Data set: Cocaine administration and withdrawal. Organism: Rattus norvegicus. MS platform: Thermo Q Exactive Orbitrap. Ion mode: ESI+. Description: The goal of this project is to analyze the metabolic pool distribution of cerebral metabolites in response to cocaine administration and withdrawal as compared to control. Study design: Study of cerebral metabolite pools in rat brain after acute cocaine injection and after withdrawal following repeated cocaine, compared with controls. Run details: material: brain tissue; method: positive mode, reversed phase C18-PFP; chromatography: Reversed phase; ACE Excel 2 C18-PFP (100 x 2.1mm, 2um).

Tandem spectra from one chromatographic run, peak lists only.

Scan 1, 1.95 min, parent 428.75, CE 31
MZ,Relative
347.68,1.00

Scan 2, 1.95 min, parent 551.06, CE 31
MZ,Relative
192.03,0.05
196.08,0.27
198.09,0.05
330.20,0.06
389.05,1.00

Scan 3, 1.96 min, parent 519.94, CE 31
MZ,Relative
196.10,1.00
358.02,0.27

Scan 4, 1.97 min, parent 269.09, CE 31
MZ,Relative
206.04,0.14
223.09,0.29
251.97,1.00

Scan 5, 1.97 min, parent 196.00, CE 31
MZ,Relative
89.15,0.07
121.06,0.79
133.07,0.07
140.12,0.06
163.94,0.26
168.09,1.00
169.18,0.08
181.03,0.14
196.05,0.05

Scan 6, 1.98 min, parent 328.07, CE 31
MZ,Relative
310.13,1.00

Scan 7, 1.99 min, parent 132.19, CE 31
MZ,Relative
86.14,1.00

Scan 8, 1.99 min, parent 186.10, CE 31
MZ,Relative
95.11,0.05
110.18,0.61
111.22,0.07
120.11,0.05
123.14,0.22
125.14,0.06
126.08,0.07
138.22,0.06
139.16,0.22
140.16,0.08
143.05,0.08
149.12,0.10
150.08,0.05
151.14,0.14
153.04,0.06
154.00,0.05
157.06,0.19
158.06,0.10
167.07,1.00
168.22,0.53
169.04,0.99
170.02,0.30

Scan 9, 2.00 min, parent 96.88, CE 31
MZ,Relative
55.04,0.43
68.51,0.10
69.19,0.62
79.07,1.00

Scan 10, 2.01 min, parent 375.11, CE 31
MZ,Relative
340.13,0.70
357.24,0.23
358.04,1.00

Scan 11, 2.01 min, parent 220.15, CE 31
MZ,Relative
90.08,0.41
116.05,0.04
184.09,0.26
202.08,1.00

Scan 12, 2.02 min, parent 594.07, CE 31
MZ,Relative
239.17,0.06
375.09,0.17
414.99,0.12
432.07,1.00

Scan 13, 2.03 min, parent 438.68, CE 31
MZ,Relative
137.13,0.10
196.18,0.37
209.99,0.09
217.19,0.14
223.22,0.12
265.99,0.29
276.13,0.64
277.30,0.10
283.89,0.23
301.64,0.12
303.24,0.08
308.86,0.19
338.15,0.13
356.13,0.07
363.11,0.15
366.60,0.14
373.18,0.14
376.09,0.25
377.89,0.14
378.92,0.23
389.43,0.10
393.03,0.22
394.99,0.15
401.14,0.24
403.37,0.07
407.46,0.16
410.14,0.19
411.40,0.07
418.08,0.08
418.73,0.08
420.05,0.91
421.09,1.00
422.27,0.12
427.62,0.09
429.05,0.12
430.00,0.11

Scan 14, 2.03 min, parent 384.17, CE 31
MZ,Relative
252.10,1.00
253.11,0.06

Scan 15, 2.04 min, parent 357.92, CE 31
MZ,Relative
154.03,0.04
196.15,1.00
269.13,0.06
340.13,0.10

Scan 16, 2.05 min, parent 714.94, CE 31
MZ,Relative
356.17,0.15
357.37,0.16
358.08,1.00
519.94,0.21
520.59,0.04
535.43,0.06
553.07,0.09
596.94,0.05
629.61,0.05
656.34,0.06
664.98,0.10
666.32,0.11
681.92,0.06
691.93,0.12
693.44,0.20
695.27,0.05
695.87,0.14
698.76,0.12
699.40,0.14
702.27,0.07
704.44,0.08

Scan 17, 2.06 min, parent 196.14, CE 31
MZ,Relative
137.08,0.46
154.06,1.00
163.91,0.04
179.07,0.06

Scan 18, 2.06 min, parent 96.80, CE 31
MZ,Relative
55.08,0.22
67.06,0.07
68.10,0.04
69.08,0.69
79.15,1.00
96.47,0.05

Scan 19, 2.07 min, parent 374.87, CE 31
MZ,Relative
183.99,0.06
202.07,0.06
220.09,0.05
222.20,0.05
243.19,0.07
249.23,0.05
299.01,0.06
312.24,0.04
314.46,0.05
316.31,0.13
328.12,0.05
329.20,0.06
330.31,0.05
340.12,0.90
341.96,0.05
352.62,0.05
356.07,0.40
357.24,0.71
358.12,1.00
365.71,0.06

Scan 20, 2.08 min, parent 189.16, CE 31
MZ,Relative
132.12,0.20
143.09,1.00
171.00,0.55

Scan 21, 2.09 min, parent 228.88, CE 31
MZ,Relative
116.11,0.32
210.14,1.00
211.13,0.21
212.10,0.05

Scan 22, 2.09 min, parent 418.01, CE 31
MZ,Relative
384.25,0.19
387.80,0.06
400.10,1.00
401.09,0.05
403.20,0.04
406.91,0.15

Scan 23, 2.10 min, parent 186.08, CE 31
MZ,Relative
110.20,0.58
111.11,0.08
120.09,0.05
123.19,0.20
125.13,0.13
126.18,0.14
138.21,0.05
139.21,0.18
140.27,0.09
141.29,0.05
143.03,0.09
149.16,0.11
150.18,0.04
151.14,0.11
154.01,0.06
157.04,0.20
158.19,0.08
167.11,1.00
168.19,0.50
169.05,0.97
170.09,0.23

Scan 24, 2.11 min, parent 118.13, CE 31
MZ,Relative
72.09,1.00

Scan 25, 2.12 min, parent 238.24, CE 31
MZ,Relative
207.03,0.12
214.18,0.12
215.23,1.00
223.20,0.14
224.07,0.34
225.07,0.11
226.02,0.16
228.44,0.09
229.66,0.90
230.95,0.09

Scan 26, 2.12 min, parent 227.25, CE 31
MZ,Relative
100.15,0.06
209.16,1.00

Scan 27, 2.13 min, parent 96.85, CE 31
MZ,Relative
55.10,0.34
69.10,0.67
79.12,1.00

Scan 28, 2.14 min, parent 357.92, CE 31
MZ,Relative
196.06,1.00
215.32,0.04
243.32,0.06
259.09,0.05
268.02,0.06
269.16,0.36
270.37,0.09
273.13,0.04
274.27,0.05
287.03,0.04
295.08,0.04
298.25,0.18
299.26,0.07
301.26,0.05
311.19,0.11
312.20,0.06
313.11,0.05
314.23,0.05
315.13,0.07
316.08,0.07
325.01,0.06
326.20,0.08
336.32,0.05
339.18,0.17
340.14,0.22
341.17,0.06
342.50,0.05
348.17,0.06
349.28,0.05

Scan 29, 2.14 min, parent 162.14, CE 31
MZ,Relative
60.21,0.06
87.06,0.10
89.09,0.05
99.29,0.09
100.12,0.04
101.16,0.05
102.08,0.07
103.15,0.04
105.28,0.05
115.20,0.09
116.08,0.22
117.15,0.47
118.20,0.13
119.19,0.16
120.23,0.05
121.31,0.06
125.06,0.07
129.00,0.20
130.02,0.43
131.10,0.10
132.04,0.31
132.98,0.21
134.13,0.14
134.98,0.12
142.94,0.41
144.11,0.50
145.19,0.82
152.95,0.03
162.13,1.00

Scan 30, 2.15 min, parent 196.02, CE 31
MZ,Relative
137.11,0.44
154.05,1.00
163.94,0.51
179.10,0.06

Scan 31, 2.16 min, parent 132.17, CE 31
MZ,Relative
86.15,1.00

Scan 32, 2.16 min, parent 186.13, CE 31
MZ,Relative
110.10,0.64
111.13,0.08
123.22,0.13
126.14,0.12
129.16,0.08
138.14,0.04
139.11,0.22
140.17,0.10
141.11,0.06
143.12,0.05
149.14,0.07
150.54,0.05
151.21,0.07
153.03,0.06
154.10,0.04
157.10,0.17
158.20,0.06
159.18,0.05
167.05,1.00
168.23,0.53
169.08,0.81
170.01,0.21

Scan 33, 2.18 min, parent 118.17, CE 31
MZ,Relative
72.11,1.00

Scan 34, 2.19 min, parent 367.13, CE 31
MZ,Relative
229.14,0.12
331.12,0.11
349.10,1.00

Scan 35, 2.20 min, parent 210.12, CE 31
MZ,Relative
191.18,0.29
192.14,1.00
193.11,0.42

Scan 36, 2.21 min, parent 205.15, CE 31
MZ,Relative
188.21,1.00

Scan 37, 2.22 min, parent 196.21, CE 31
MZ,Relative
137.08,0.41
154.03,1.00
179.06,0.06

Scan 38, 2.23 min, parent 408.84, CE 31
MZ,Relative
188.08,0.24
205.21,1.00

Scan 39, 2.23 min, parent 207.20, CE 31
MZ,Relative
188.46,0.05
189.09,1.00
190.09,0.19

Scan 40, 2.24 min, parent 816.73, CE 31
MZ,Relative
355.99,0.24
465.36,0.28
515.49,0.18
556.31,0.21
568.37,0.21
572.10,0.21
594.61,0.50
607.33,0.20
611.11,0.48
612.16,1.00
631.42,0.60
670.01,0.17
677.77,0.26
697.58,0.26
704.37,0.20
713.50,0.49
714.88,0.58
717.68,0.17
733.48,0.44
749.07,0.37
751.36,0.26
754.88,0.18
756.12,0.77
758.35,0.31
759.53,0.92
773.65,0.21
784.99,0.25
789.33,0.43
794.11,0.46
795.00,0.36
797.35,0.79
798.37,0.62
799.31,0.85
803.36,0.35
805.26,0.34
806.87,0.53
